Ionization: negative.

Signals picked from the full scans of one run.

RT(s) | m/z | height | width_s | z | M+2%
5 | 307.789 | 2.2e1 | 7 | - | -
6 | 303.787 | 2.3e1 | 6 | - | -
9 | 272.869 | 3.0e0 | 7 | - | -
10 | 240.865 | 8.6e0 | 4 | - | -
10 | 362.746 | 8.1e0 | 6 | - | -
11 | 140.902 | 1.6e1 | 9 | - | -
11 | 507.612 | 4.1e0 | 4 | - | -
12 | 316.869 | 9.1e0 | 8 | - | -
12 | 519.618 | 5.1e0 | 7 | - | -
12 | 100.933 | 4.1e0 | 16 | - | -
14 | 144.900 | 1.9e1 | 7 | - | -
14 | 592.601 | 6.1e0 | 8 | - | -
14 | 623.666 | 4.1e0 | 6 | - | -
15 | 596.591 | 6.1e0 | 7 | - | -
15 | 187.949 | 3.0e0 | 9 | - | -
16 | 307.798 | 1.6e1 | 10 | - | -
18 | 296.792 | 1.4e1 | 9 | - | -
18 | 175.874 | 3.0e0 | 9 | - | -
19 | 190.888 | 1.0e1 | 12 | - | -
19 | 401.813 | 1.0e1 | 12 | - | -
20 | 364.718 | 1.3e1 | 12 | - | -
20 | 530.698 | 5.1e0 | 6 | - | -
21 | 184.886 | 7.1e0 | 9 | - | -
21 | 309.854 | 5.1e0 | 8 | - | -
22 | 188.887 | 1.0e1 | 5 | - | -
23 | 145.899 | 1.2e1 | 18 | - | -
23 | 192.894 | 6.1e0 | 5 | - | -
23 | 358.718 | 5.1e0 | 10 | - | -
24 | 186.889 | 1.1e1 | 16 | - | -
24 | 393.850 | 7.1e0 | 13 | - | -
24 | 438.684 | 6.1e0 | 13 | - | -
24 | 318.759 | 6.1e0 | 13 | - | -
24 | 234.871 | 5.1e0 | 7 | - | -
24 | 256.819 | 4.1e0 | 7 | - | -
24 | 180.869 | 4.1e0 | 8 | - | -
25 | 344.863 | 1.3e1 | 13 | - | -
25 | 324.755 | 8.1e0 | 7 | - | -
27 | 140.898 | 1.1e1 | 5 | - | -
27 | 222.829 | 9.9e0 | 14 | - | -
27 | 451.676 | 7.1e0 | 9 | - | -
27 | 402.816 | 5.1e0 | 8 | - | -
28 | 299.789 | 1.3e1 | 11 | - | -
28 | 538.723 | 7.1e0 | 11 | - | -
30 | 142.900 | 1.2e1 | 25 | - | -
30 | 322.765 | 7.2e0 | 10 | - | -
30 | 531.746 | 7.1e0 | 10 | - | -
30 | 103.915 | 4.1e0 | 7 | - | -
30 | 434.681 | 4.1e0 | 4 | - | -
31 | 219.837 | 6.1e0 | 10 | - | -
31 | 246.816 | 5.1e0 | 5 | - | -
32 | 137.008 | 2.1e1 | 21 | - | -
32 | 192.888 | 7.1e0 | 9 | - | -
32 | 379.795 | 4.1e0 | 8 | - | -
33 | 310.791 | 1.9e1 | 8 | - | -
33 | 291.785 | 5.1e0 | 7 | - | -
34 | 394.834 | 9.6e0 | 10 | - | -
35 | 523.673 | 1.2e1 | 4 | - | -
35 | 316.870 | 5.1e0 | 7 | - | -
36 | 401.810 | 7.1e0 | 6 | - | -
36 | 705.543 | 6.1e0 | 7 | - | -
37 | 143.901 | 1.6e1 | 24 | - | -
37 | 322.753 | 5.1e0 | 7 | - | -
39 | 448.778 | 9.1e0 | 5 | - | -
64 | 312.897 | 2.3e1 | 13 | - | -
65 | 256.895 | 2.4e1 | 9 | - | -
67 | 448.836 | 2.1e1 | 7 | - | -
67 | 364.954 | 1.9e1 | 7 | - | -
67 | 401.782 | 1.9e1 | 8 | - | -
69 | 144.899 | 1.2e1 | 5 | - | -
72 | 146.899 | 1.6e1 | 22 | - | -
78 | 345.915 | 1.6e1 | 10 | - | -
78 | 348.934 | 1.5e1 | 12 | - | -
78 | 492.963 | 1.3e1 | 9 | - | -
78 | 143.902 | 1.1e1 | 9 | - | -
81 | 437.811 | 2.3e1 | 11 | - | -
83 | 436.266 | 2.2e1 | 6 | - | -
87 | 809.866 | 1.6e1 | 12 | - | -
94 | 143.903 | 1.4e1 | 6 | - | -
95 | 128.036 | 2.3e1 | 4 | - | -
95 | 631.179 | 2.1e1 | 9 | - | -
95 | 437.909 | 1.5e1 | 7 | - | -
95 | 285.942 | 1.2e1 | 6 | - | -
96 | 428.826 | 1.8e1 | 8 | - | -
96 | 429.842 | 1.7e1 | 6 | - | -
96 | 305.794 | 1.5e1 | 9 | - | -
96 | 418.875 | 1.3e1 | 10 | - | -
96 | 362.962 | 1.1e1 | 6 | - | -
96 | 307.793 | 1.0e1 | 9 | - | -
96 | 624.884 | 9.1e0 | 7 | - | -
97 | 371.939 | 2.0e1 | 8 | - | -
97 | 242.881 | 1.2e1 | 5 | - | -
98 | 154.968 | 2.0e1 | 5 | - | -
98 | 529.858 | 9.6e0 | 8 | - | -
99 | 502.876 | 1.2e1 | 8 | - | -
99 | 310.787 | 1.0e1 | 7 | - | -
99 | 173.011 | 8.1e0 | 6 | - | -
99 | 479.716 | 6.1e0 | 6 | - | -
101 | 247.942 | 1.9e1 | 8 | - | -
102 | 144.896 | 1.7e1 | 9 | - | -
102 | 148.900 | 1.0e1 | 4 | - | -
